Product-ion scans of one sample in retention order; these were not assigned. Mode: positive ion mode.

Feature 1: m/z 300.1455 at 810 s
(117.8656 0.01),(118.1016 0.01),(167.1114 0.01),(175.0806 0.01),(216.9325 0.01),(236.8241 0.01),(268.2643 0.14),(269.2673 0.06),(276.2256 0.01),(282.2444 0.01),(282.2790 0.03),(293.8387 0.01),(300.1454 1.00)

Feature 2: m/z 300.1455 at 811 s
(99.0689 0.02),(149.0113 0.02),(207.2330 0.02),(222.1926 0.01),(239.1693 0.02),(241.9485 0.02),(268.2702 1.00),(281.2080 0.04),(282.3157 0.34),(283.2692 0.12)

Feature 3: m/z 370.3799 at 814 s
(121.0650 0.44),(149.0306 0.37),(232.1870 0.45),(282.9448 0.45),(302.9492 0.44),(312.3347 0.49),(324.0113 1.00),(325.3300 0.82),(325.8982 0.43),(352.3223 0.88)

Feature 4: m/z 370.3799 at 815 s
(88.1225 0.03),(95.0540 0.05),(102.1140 0.10),(164.1730 0.04),(165.1435 0.04),(184.1910 0.04),(226.0983 0.04),(227.1941 0.99),(233.0976 0.04),(271.2826 0.05),(283.2117 0.05),(288.3063 0.10),(296.1700 0.06),(300.2832 0.05),(310.1822 0.17),(311.3147 0.11),(312.2435 0.06),(324.8690 0.16),(328.0479 0.08),(352.3284 1.00),(353.2832 0.64),(362.3612 0.04)

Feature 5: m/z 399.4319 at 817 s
(95.8742 0.17),(100.0097 0.19),(117.0643 0.16),(130.1267 0.16),(168.1444 0.18),(191.9232 0.19),(196.9365 0.20),(199.0730 0.55),(206.0681 0.16),(241.8029 0.18),(298.2982 0.19),(338.3426 0.67),(339.3461 1.00),(348.0916 0.18),(364.3406 0.19)

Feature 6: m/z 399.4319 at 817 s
(87.1053 0.06),(111.0713 0.06),(129.0206 0.07),(147.0011 0.03),(199.0959 0.19),(255.2625 0.31),(263.3128 0.03),(269.1818 0.03),(272.1698 0.03),(273.1981 0.13),(299.1773 1.00),(299.9627 0.03),(303.3763 0.03),(311.3102 0.05),(312.3720 0.03),(339.3992 0.30),(340.3676 0.12),(340.9818 0.06),(355.1387 0.03),(364.3940 0.05),(381.3101 0.32),(382.3748 0.11)

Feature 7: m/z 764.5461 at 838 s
(184.0417 1.00),(352.8426 0.18),(375.2596 0.15),(401.1835 0.13),(409.0991 0.31),(435.1700 0.45),(437.2551 0.68),(463.2538 0.27),(487.1750 0.19),(544.4653 0.11),(623.5555 0.15),(674.6260 0.12),(677.6112 0.19),(679.1042 0.18),(693.5783 0.15),(706.4716 0.19),(730.0706 0.14),(745.5688 0.15),(746.5676 0.66),(747.4954 0.27),(753.2183 0.18),(764.5518 0.76)

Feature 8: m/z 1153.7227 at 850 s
(778.5845 0.21),(791.5735 0.40),(794.6400 0.61),(801.7606 0.42),(842.7678 0.58),(865.7690 0.32),(879.6838 0.49),(885.5346 0.35),(894.3692 0.21),(934.4304 0.31),(1037.4662 0.53),(1059.9620 0.20),(1068.3680 0.31),(1069.5380 0.20),(1071.5996 1.00),(1079.1464 0.42),(1092.1951 0.25),(1093.3340 0.85),(1095.7682 0.40),(1109.5090 0.52),(1117.7369 0.19),(1135.6758 0.18)

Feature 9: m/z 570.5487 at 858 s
(123.1265 0.04),(135.0921 0.10),(149.1228 0.05),(158.1853 0.07),(163.1123 0.04),(207.1888 0.06),(225.1559 0.51),(254.2378 0.27),(272.2761 1.00),(283.3157 0.04),(299.2852 0.05),(310.3711 0.06),(328.2591 0.06),(371.2190 0.13),(496.5011 0.10),(501.3640 0.08),(508.6190 0.06),(512.3525 0.14),(538.7117 0.06),(552.1512 0.15),(552.8846 0.06),(553.5291 0.24)

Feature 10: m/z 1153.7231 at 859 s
(435.4622 0.64),(442.3191 0.28),(591.4265 0.38),(683.7155 0.28),(697.3297 0.58),(700.2040 0.39),(798.4573 0.32),(814.6832 0.42),(898.4513 0.33),(928.9566 0.24),(971.7932 0.43),(988.4063 0.23),(1011.2150 0.28),(1042.7272 0.24),(1048.5298 0.48),(1059.5653 0.23),(1077.6453 0.88),(1086.8071 0.68),(1095.7635 0.68),(1098.5647 0.64),(1117.6051 1.00),(1139.0643 0.97)

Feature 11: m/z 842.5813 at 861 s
(438.4900 0.04),(459.3708 0.32),(461.4719 0.04),(463.2234 0.69),(464.3793 0.07),(485.3036 0.39),(486.1715 0.12),(487.2910 0.41),(505.2856 1.00),(511.6987 0.09),(532.6658 0.05),(578.5858 0.05),(582.6447 0.06),(623.6187 0.05),(697.7316 0.10),(701.6589 0.08),(760.8755 0.08),(783.5915 0.11),(784.6173 0.12),(806.7093 0.07),(824.5983 0.17),(825.6786 0.62)

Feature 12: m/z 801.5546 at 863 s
(93.1053 0.04),(100.0091 0.04),(117.8429 0.04),(146.9832 0.07),(152.0045 0.04),(163.1485 0.04),(180.1435 0.04),(184.0735 1.00),(185.0779 0.14),(219.1747 0.21),(264.1506 0.04),(311.6675 0.04),(324.1234 0.04),(332.7956 0.04),(339.2905 0.04),(456.4764 0.04),(557.8405 0.04),(616.5024 0.06),(617.5106 0.09),(618.5071 0.27),(640.8993 0.04),(742.4951 0.05)

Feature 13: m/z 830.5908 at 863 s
(267.0201 0.21),(283.7990 0.24),(421.8554 0.33),(444.3730 0.20),(458.2255 0.27),(524.8966 0.34),(570.4086 0.65),(631.7122 0.25),(681.8170 0.23),(690.5225 0.28),(742.5734 0.32),(743.5449 0.32),(747.7632 0.24),(748.5554 0.26),(768.6008 0.23),(771.5394 0.57),(772.6594 0.65),(778.6925 1.00),(787.5714 0.39),(804.6022 0.45),(812.1943 0.94),(813.0020 0.42)

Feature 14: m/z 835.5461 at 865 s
(95.0855 0.03),(120.9664 0.10),(121.1009 0.01),(168.0273 0.26),(225.2214 0.01),(266.0044 1.00),(272.2965 0.02),(419.2192 0.01),(448.2816 0.02),(570.5489 0.26),(592.5303 0.05),(594.8983 0.01)

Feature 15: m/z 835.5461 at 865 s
(265.9875 1.00),(266.9384 0.01),(505.3125 0.01),(546.3184 0.02),(564.3259 0.01),(569.6076 0.02),(570.5757 0.54),(592.5160 0.08),(650.5788 0.01),(689.4041 0.03),(690.5461 0.25),(737.6523 0.11),(738.5961 0.02),(750.5920 0.03),(775.7432 0.01),(776.8711 0.01),(777.7047 0.01),(799.5391 0.02),(817.8242 0.01),(835.5510 0.05)

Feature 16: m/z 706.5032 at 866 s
(282.2484 0.06),(309.1944 0.01),(313.3310 0.06),(389.2680 0.02),(407.2463 0.01),(450.2439 0.02),(451.4160 0.02),(467.3959 0.01),(547.4903 0.37),(565.4713 1.00),(590.3489 0.01),(608.4138 0.02),(645.3973 0.22),(663.5576 0.04),(687.0120 0.01),(688.4200 0.33),(689.3066 0.01)

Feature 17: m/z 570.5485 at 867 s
(121.0573 0.04),(123.1112 0.04),(135.1554 0.08),(137.0494 0.06),(139.1154 0.02),(149.1780 0.05),(153.0637 0.02),(158.2006 0.03),(163.2100 0.04),(181.9303 0.02),(225.1998 0.34),(272.2637 1.00),(281.2983 0.02),(328.3589 0.14),(371.3065 0.06),(496.4777 0.12),(510.3746 0.02),(512.4898 0.05),(514.7080 0.03),(551.6570 0.03),(552.4919 0.06),(553.4782 0.19)

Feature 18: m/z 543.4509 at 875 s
(316.2174 0.88),(317.2686 0.10),(344.2519 1.00),(345.1852 0.12),(485.2978 0.03),(525.4741 0.05)

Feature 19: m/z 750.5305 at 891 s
(184.1283 0.25),(364.3732 0.21),(394.4197 0.14),(409.3912 0.16),(438.3027 0.11),(475.8164 0.12),(490.4517 0.10),(498.4459 0.14),(549.9348 0.12),(591.7302 0.15),(604.6729 0.11),(607.6344 0.23),(609.7091 1.00),(644.1580 0.16),(674.4886 0.25),(687.6623 0.14),(688.8483 0.14),(691.6819 0.61),(692.6541 0.38),(717.2043 0.13),(732.7835 0.59),(733.6313 0.10)

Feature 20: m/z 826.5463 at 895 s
(184.0491 0.12),(227.2352 0.28),(228.2697 0.15),(255.1638 0.19),(256.2724 0.15),(549.8363 0.15),(599.2866 0.11),(626.8309 0.14),(643.5576 0.20),(685.5357 0.13),(686.4951 0.10),(742.0105 0.21),(744.7971 0.18),(750.5806 0.11),(766.9653 0.13),(767.6776 1.00),(768.6002 0.15),(804.9651 0.12),(808.4768 0.47),(809.1512 0.25),(812.7122 0.12),(826.5364 0.52)

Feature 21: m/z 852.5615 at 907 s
(117.9403 0.07),(149.0445 0.04),(169.9929 0.05),(184.0740 0.56),(194.1521 0.05),(214.1758 0.05),(214.9806 0.04),(238.9902 0.04),(256.7411 0.05),(264.7603 0.04),(286.9911 1.00),(305.0011 0.06),(371.8546 0.04),(394.4373 0.06),(530.2956 0.05),(630.6399 0.05),(690.9799 0.05),(765.4548 0.08),(821.7307 0.05)

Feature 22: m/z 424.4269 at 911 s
(123.1158 0.18),(152.1968 0.19),(225.2324 0.10),(235.2008 0.18),(268.2865 0.13),(270.2049 0.18),(276.1049 0.16),(301.1422 0.41),(312.2591 0.09),(322.1818 0.08),(346.2592 0.09),(350.2547 0.12),(363.4491 0.08),(364.8536 0.09),(367.3670 0.14),(368.0930 0.10),(380.9876 0.13),(388.3936 0.13),(394.4516 0.09),(406.4619 1.00),(407.2501 0.67),(415.4217 0.20)

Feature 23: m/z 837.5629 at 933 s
(184.0451 0.16),(555.0820 0.12),(559.5555 0.12),(577.8705 0.25),(649.5726 0.12),(652.5844 0.75),(654.8571 0.13),(684.8391 0.12),(697.4812 0.13),(705.4669 0.12),(714.7257 0.11),(752.6497 0.14),(755.6071 0.15),(761.3962 0.12),(776.6149 0.19),(777.6158 1.00),(778.6282 0.14),(779.4567 0.14),(792.7448 0.13),(793.5641 0.12),(818.4939 0.28),(819.7020 0.47)

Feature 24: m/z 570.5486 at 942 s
(123.0162 0.16),(125.0932 0.06),(135.0645 0.19),(137.1745 0.10),(144.1753 0.03),(149.0989 0.14),(151.1491 0.08),(163.1855 0.09),(177.0300 0.04),(207.1681 0.10),(225.2080 1.00),(271.3388 0.11),(283.2809 0.04),(292.3517 0.02),(299.3090 0.03),(328.4023 0.24),(330.3803 0.03),(495.5995 0.03),(496.5948 0.27),(514.6853 0.05),(552.4908 0.03),(553.5043 0.08)

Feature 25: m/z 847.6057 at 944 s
(221.9491 0.26),(283.1421 0.40),(459.1243 0.60),(491.2068 0.28),(505.1211 0.20),(509.1779 1.00),(517.6138 0.22),(548.4572 0.30),(604.6035 0.34),(606.6007 0.25),(662.4991 0.26),(735.6165 0.54),(745.5483 0.26),(763.2789 0.22),(765.3537 0.80),(787.7115 0.34),(788.5911 0.71),(789.5553 0.25),(800.5089 0.26),(824.5417 0.32),(829.3887 0.41),(830.3743 0.42)

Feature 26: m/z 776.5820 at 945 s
(184.0251 0.39),(504.3743 0.50),(505.3357 0.01),(522.3445 1.00),(593.5159 0.04),(716.7660 0.02),(717.4836 0.16),(758.0718 0.02),(758.6974 0.06),(759.6977 0.02)

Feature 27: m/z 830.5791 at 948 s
(475.2564 0.18),(517.4133 0.13),(565.5474 0.10),(570.6741 0.60),(576.4158 0.10),(589.0399 0.10),(646.8460 0.15),(689.4319 0.12),(743.5405 1.00),(744.7485 0.33),(745.4855 0.44),(749.0999 0.18),(756.1927 0.12),(762.5339 0.10),(770.7283 0.21),(771.3951 0.41),(772.0605 0.11),(772.6702 0.17),(773.7701 0.13),(794.5123 0.21),(812.5906 0.77),(813.6972 0.22)

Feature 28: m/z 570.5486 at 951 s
(121.1399 0.05),(123.0670 0.06),(125.1044 0.04),(135.1157 0.10),(136.0933 0.02),(137.1689 0.05),(149.0845 0.08),(153.1659 0.02),(158.1841 0.03),(167.1744 0.01),(186.2190 0.01),(187.2243 0.02),(207.2473 0.04),(225.1805 0.58),(254.2966 0.20),(272.2901 1.00),(327.3220 0.02),(328.3193 0.13),(344.4126 0.01),(496.0577 0.03),(496.6780 0.12),(514.5832 0.04)

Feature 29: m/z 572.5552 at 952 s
(123.1323 0.12),(135.0563 0.13),(136.0667 0.07),(137.1202 0.09),(149.1659 0.07),(150.1705 0.07),(173.2162 0.05),(208.2213 0.05),(225.1861 0.44),(226.1643 0.36),(227.2111 0.10),(254.2459 0.19),(255.3069 0.17),(272.2836 0.81),(273.3028 1.00),(274.2715 0.29),(328.3414 0.09),(329.3766 0.14),(330.3234 0.08),(497.5783 0.15),(498.5455 0.14),(555.3305 0.06)

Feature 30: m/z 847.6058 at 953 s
(221.9574 0.23),(283.0867 0.39),(383.3881 0.15),(461.3893 0.09),(462.4585 0.07),(481.7153 0.06),(493.3815 0.06),(500.4583 0.06),(507.3975 0.08),(548.5855 0.08),(563.6128 0.06),(575.7066 0.07),(648.7077 0.20),(655.4587 0.06),(690.7979 0.14),(746.4395 0.06),(773.4789 0.07),(788.9608 0.29),(789.6522 1.00),(794.7225 0.07),(828.5050 0.12),(829.7797 0.08)

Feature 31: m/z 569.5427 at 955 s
(121.0791 0.06),(123.1543 0.05),(135.1437 0.07),(137.1572 0.06),(149.1572 0.09),(153.1150 0.05),(163.2127 0.03),(167.1669 0.02),(197.2494 0.04),(207.2238 0.07),(214.9975 0.02),(225.2251 0.47),(253.2994 0.20),(271.3035 1.00),(327.3429 0.14),(355.3645 0.03),(383.4381 0.04),(401.3734 0.02),(477.4462 0.02),(495.4965 0.10),(537.4382 0.02),(551.5464 0.04)

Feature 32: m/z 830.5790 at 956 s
(184.0699 0.14),(217.1533 0.05),(266.0450 0.11),(420.3361 0.05),(463.2121 0.06),(475.3146 0.08),(487.2240 0.08),(524.3603 0.08),(565.5532 0.05),(570.6699 0.43),(571.7385 0.08),(647.7574 0.05),(689.6054 0.05),(743.4892 0.53),(744.4452 0.06),(746.5922 0.07),(771.6726 0.17),(772.6096 1.00),(780.5839 0.10),(787.5366 0.06),(812.5269 0.40),(813.4687 0.06)

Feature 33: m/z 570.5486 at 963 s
(121.1353 0.03),(123.1311 0.06),(135.1296 0.11),(137.1422 0.04),(149.0803 0.06),(151.1295 0.05),(153.1374 0.03),(158.1523 0.02),(163.1594 0.04),(172.2191 0.03),(207.1929 0.05),(225.1493 0.49),(254.2696 0.20),(271.3290 0.04),(272.2699 1.00),(283.3163 0.03),(328.3045 0.15),(341.2794 0.03),(342.3632 0.02),(496.5048 0.15),(552.7974 0.03),(553.5480 0.04)

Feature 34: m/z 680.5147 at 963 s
(125.0001 0.01),(184.0501 0.02),(184.0739 1.00),(185.0775 0.29),(186.0783 0.12)

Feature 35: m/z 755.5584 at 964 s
(95.0855 0.02),(109.1012 0.02),(121.1018 0.01),(125.0000 0.02),(184.0740 1.00),(185.0775 0.15),(204.2346 0.01),(207.1562 0.02),(225.2219 0.03),(272.2977 0.06),(291.0708 0.01),(299.2569 0.03),(323.9895 0.02),(346.3336 0.03),(359.3297 0.01),(533.9562 0.01),(570.5493 0.54),(589.0912 0.01),(638.4548 0.04),(656.1327 0.01),(662.0561 0.01),(673.8271 0.01)

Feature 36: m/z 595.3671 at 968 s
(138.0806 0.13),(171.0009 0.10),(182.9956 0.14),(199.1286 0.11),(284.2057 0.11),(289.2518 0.14),(311.2802 0.12),(371.3353 0.33),(381.4148 0.12),(384.3783 0.17),(457.3542 0.19),(473.3104 0.14),(494.0690 0.21),(510.8396 0.13),(524.4326 0.11),(536.6113 0.19),(537.3579 0.40),(549.4429 0.11),(562.5997 0.16),(573.3671 0.26),(577.5543 1.00),(578.4266 0.23)

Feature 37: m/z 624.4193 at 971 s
(175.1118 0.02),(221.2020 0.04),(233.2740 0.03),(275.2837 0.02),(295.2437 0.16),(312.3739 0.07),(338.3455 0.02),(339.3993 0.02),(382.4232 0.02),(419.4023 0.02),(439.8221 0.02),(467.9652 0.03),(472.5471 0.02),(487.3112 0.02),(499.3951 0.02),(512.3718 0.04),(536.5851 0.08),(537.3401 1.00),(538.4444 0.03),(566.5159 0.03),(606.6754 0.13),(607.6003 0.09)

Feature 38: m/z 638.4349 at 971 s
(102.1280 1.00),(146.9823 0.12),(474.4672 0.02),(492.4832 0.02),(514.4609 0.48)

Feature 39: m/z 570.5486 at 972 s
(121.1496 0.04),(122.1301 0.01),(123.1296 0.06),(125.1565 0.02),(127.1265 0.01),(135.1046 0.10),(137.1253 0.04),(145.1161 0.01),(150.1548 0.02),(151.1074 0.03),(163.2079 0.02),(164.2007 0.01),(173.2165 0.02),(225.1861 0.46),(226.1534 0.01),(254.3140 0.21),(272.3322 1.00),(346.3442 0.01),(355.4336 0.01),(495.6876 0.01),(514.5807 0.01),(552.5608 0.01)

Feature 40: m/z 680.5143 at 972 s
(125.0002 0.01),(184.0424 0.01),(184.0740 1.00),(184.0981 0.01),(185.0776 0.31),(186.0784 0.13)

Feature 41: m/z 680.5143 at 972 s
(184.0620 1.00),(185.0622 0.26),(186.0503 0.11),(662.5027 0.04),(663.5571 0.01)

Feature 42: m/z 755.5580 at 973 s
(95.0856 0.04),(123.1172 0.02),(151.1475 0.01),(152.9545 0.02),(184.0740 1.00),(185.0776 0.11),(218.8900 0.02),(225.2225 0.02),(272.2971 0.05),(299.2610 0.03),(441.7067 0.02),(464.5561 0.02),(514.4651 0.07),(570.4775 0.02),(570.5490 0.48),(608.0335 0.02),(638.4492 0.10),(650.5856 0.02),(704.9495 0.02),(734.1731 0.02),(755.5680 0.19)

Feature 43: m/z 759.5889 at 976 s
(184.0832 0.32),(185.1655 0.20),(193.0323 0.13),(223.1367 0.21),(280.9961 0.15),(283.2309 0.08),(351.3604 0.23),(430.1174 0.16),(447.4089 0.22),(484.5449 0.11),(537.4644 0.14),(565.6077 0.20),(572.6145 0.24),(574.9040 0.23),(587.7003 0.11),(595.6769 0.16),(618.4107 0.40),(636.5138 0.09),(698.5349 0.12),(700.5506 0.61),(701.6683 1.00),(713.5419 0.07)

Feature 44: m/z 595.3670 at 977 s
(251.2463 0.45),(310.3619 0.30),(311.1990 0.34),(313.3568 0.37),(355.2480 0.22),(412.2737 0.60),(421.3396 0.89),(439.2725 0.28),(452.2610 0.29),(457.3975 0.43),(459.7958 0.85),(485.4209 0.24),(508.3929 0.49),(512.5799 0.32),(523.0383 0.24),(537.1547 0.69),(548.4518 0.27),(558.7717 0.43),(559.5411 0.28),(576.7858 0.66),(577.5842 1.00),(579.7184 0.58)

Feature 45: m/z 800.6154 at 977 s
(100.0100 0.07),(146.9821 0.21),(184.0742 1.00),(249.8495 0.06),(279.8408 0.06),(383.2969 0.07),(453.0814 0.07),(458.9491 0.07),(459.2513 0.15),(460.2523 0.23),(461.2558 0.16),(546.3926 0.07),(570.5410 0.13),(617.4466 0.35),(671.0592 0.07),(675.2706 0.06),(702.5397 0.08),(703.1978 0.07),(712.4844 0.38),(713.4935 0.38),(736.7341 0.09),(749.5007 0.06)

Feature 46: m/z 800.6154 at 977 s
(184.0459 0.14),(230.9646 0.19),(442.1122 0.06),(459.2730 0.31),(460.2322 0.71),(461.2205 0.67),(462.3212 0.12),(511.2927 0.20),(569.8129 0.07),(570.6193 0.41),(617.4435 0.14),(646.4943 0.17),(712.5225 0.96),(713.5088 0.94),(729.4813 0.06),(739.5828 0.05),(740.5662 0.32),(741.4476 1.00),(744.5671 0.10),(781.5845 0.23),(782.5592 0.09),(800.6274 0.10)

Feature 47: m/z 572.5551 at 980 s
(121.0746 0.06),(123.0719 0.06),(124.0740 0.06),(135.0230 0.10),(136.1300 0.08),(137.1533 0.07),(139.0844 0.04),(149.0651 0.09),(151.0777 0.05),(153.1791 0.05),(225.2023 0.42),(226.1855 0.46),(227.1660 0.12),(254.2480 0.14),(255.2448 0.21),(272.2866 0.79),(273.2709 1.00),(274.2891 0.34),(328.2792 0.11),(329.3697 0.15),(497.5433 0.11),(498.5044 0.15)

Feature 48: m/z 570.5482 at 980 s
(121.0142 0.04),(123.1561 0.05),(135.0954 0.12),(137.1796 0.04),(149.1768 0.07),(151.1082 0.03),(153.1185 0.03),(163.1460 0.03),(165.1347 0.02),(172.2083 0.03),(177.2168 0.02),(207.1534 0.08),(209.1615 0.02),(225.2037 0.47),(226.2604 0.02),(254.3005 0.21),(271.3292 0.04),(272.3180 1.00),(281.2180 0.02),(328.4030 0.15),(496.5509 0.12),(514.6718 0.03)

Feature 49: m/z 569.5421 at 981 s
(121.0960 0.06),(123.0673 0.06),(125.1172 0.02),(135.0405 0.13),(137.1414 0.04),(143.1533 0.03),(149.1402 0.10),(151.1863 0.03),(153.1189 0.02),(169.1991 0.02),(171.1391 0.02),(187.1873 0.02),(207.2557 0.03),(211.2339 0.02),(225.1693 0.42),(253.2779 0.27),(270.2368 0.03),(271.2864 1.00),(272.2613 0.03),(327.2888 0.17),(495.5548 0.11),(513.5821 0.03)

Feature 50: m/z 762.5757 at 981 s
(118.0267 0.04),(127.0083 0.04),(141.9233 0.04),(170.9023 0.05),(184.0738 1.00),(195.0029 0.24),(241.9496 0.04),(445.1107 0.04),(482.1203 0.06),(578.9662 0.05),(744.2234 0.08)

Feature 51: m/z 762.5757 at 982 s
(184.0916 0.36),(194.9880 0.10),(378.3522 0.08),(417.2289 0.06),(460.5049 0.07),(476.5165 0.12),(522.4569 0.06),(563.5384 0.32),(568.6874 0.07),(569.6055 0.06),(577.5325 0.31),(579.0205 0.09),(589.7805 0.08),(590.6343 0.30),(604.5449 0.07),(621.6104 0.55),(702.6241 0.06),(703.6205 0.19),(704.6198 1.00),(730.6385 0.08),(744.6208 0.28),(745.6929 0.09)

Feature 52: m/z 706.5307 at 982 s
(125.0003 0.01),(184.0454 0.02),(184.0497 0.01),(184.0739 1.00),(185.0775 0.27),(186.0782 0.12)

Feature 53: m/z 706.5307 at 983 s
(184.0574 1.00),(185.0656 0.32),(186.0331 0.15),(582.7450 0.01)

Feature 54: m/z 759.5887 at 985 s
(183.9992 0.19),(313.2675 0.18),(374.7232 0.21),(429.1667 0.26),(433.2498 0.26),(447.2648 0.39),(509.0381 0.17),(565.5804 0.18),(574.7111 0.35),(604.2314 0.19),(618.4849 0.65),(654.4561 0.19),(675.1832 0.17),(699.5435 0.33),(700.4803 1.00),(701.4838 0.34),(704.6521 0.28),(716.4985 0.84),(723.7567 0.25),(729.3514 0.16),(731.9320 0.17),(741.5312 0.62)

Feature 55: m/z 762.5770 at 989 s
(145.9135 0.03),(147.9440 0.03),(184.0739 1.00),(220.1966 0.03),(227.2369 0.03),(255.0250 0.03),(257.8345 0.03),(338.7794 0.03),(400.1327 0.03),(414.9118 0.04),(476.3185 0.04),(488.9455 0.04),(502.8749 0.04),(536.9733 0.04),(582.2709 0.03),(593.7568 0.04),(603.5352 0.05),(621.4890 0.11)

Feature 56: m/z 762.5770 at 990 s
(184.0528 0.10),(436.4698 0.02),(476.5656 0.02),(488.4793 0.01),(524.4352 0.02),(550.3452 0.06),(563.5695 0.12),(575.4572 0.02),(577.5798 0.08),(583.2907 0.02),(590.6916 0.01),(603.5980 0.03),(621.4604 1.00),(676.9950 0.03),(702.8257 0.05),(703.5566 0.15),(704.5787 0.36),(723.4722 0.01),(727.5719 0.02),(730.6411 0.03),(732.0140 0.02),(733.0327 0.02)

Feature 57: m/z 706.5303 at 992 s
(125.0001 0.01),(184.0532 0.03),(184.0739 1.00),(185.0774 0.26),(186.0783 0.14)

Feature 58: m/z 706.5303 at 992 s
(183.9939 1.00),(185.0089 0.33),(185.9957 0.12),(565.4688 0.01),(706.5229 0.01)

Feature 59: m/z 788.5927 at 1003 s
(184.0351 0.16),(424.3918 0.02),(448.2782 0.03),(476.3618 0.04),(477.3112 0.02),(575.5737 0.10),(577.4582 0.03),(589.6316 0.08),(603.4078 0.21),(605.5638 0.07),(646.9310 0.05),(647.6810 0.35),(722.4410 0.03),(728.5511 0.14),(729.6321 0.25),(730.6274 1.00),(745.4920 0.04),(752.5979 0.03),(753.5693 0.02),(769.8051 0.04),(770.4060 0.17),(771.4948 0.04)

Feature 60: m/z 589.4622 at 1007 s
(149.0788 0.08),(151.1529 0.03),(163.0784 0.05),(165.1950 0.03),(233.2708 0.09),(247.1953 0.03),(251.2264 0.21),(259.2195 0.03),(265.2248 0.18),(279.3086 0.03),(307.3007 0.05),(313.2330 1.00),(321.3183 0.06),(325.3600 0.05),(327.2981 0.14),(339.3401 0.07),(353.3120 0.03),(367.2912 0.03),(515.5596 0.09),(531.4671 0.09),(570.7143 0.04),(571.6827 0.06)

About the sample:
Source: Homo sapiens
Instrument: LTQ Orbitrap Velos
Material: cells
Strain: HEK293T
Treatment: viral protein NSP5 C145A mutant plasmid
Time: 48 h
Title: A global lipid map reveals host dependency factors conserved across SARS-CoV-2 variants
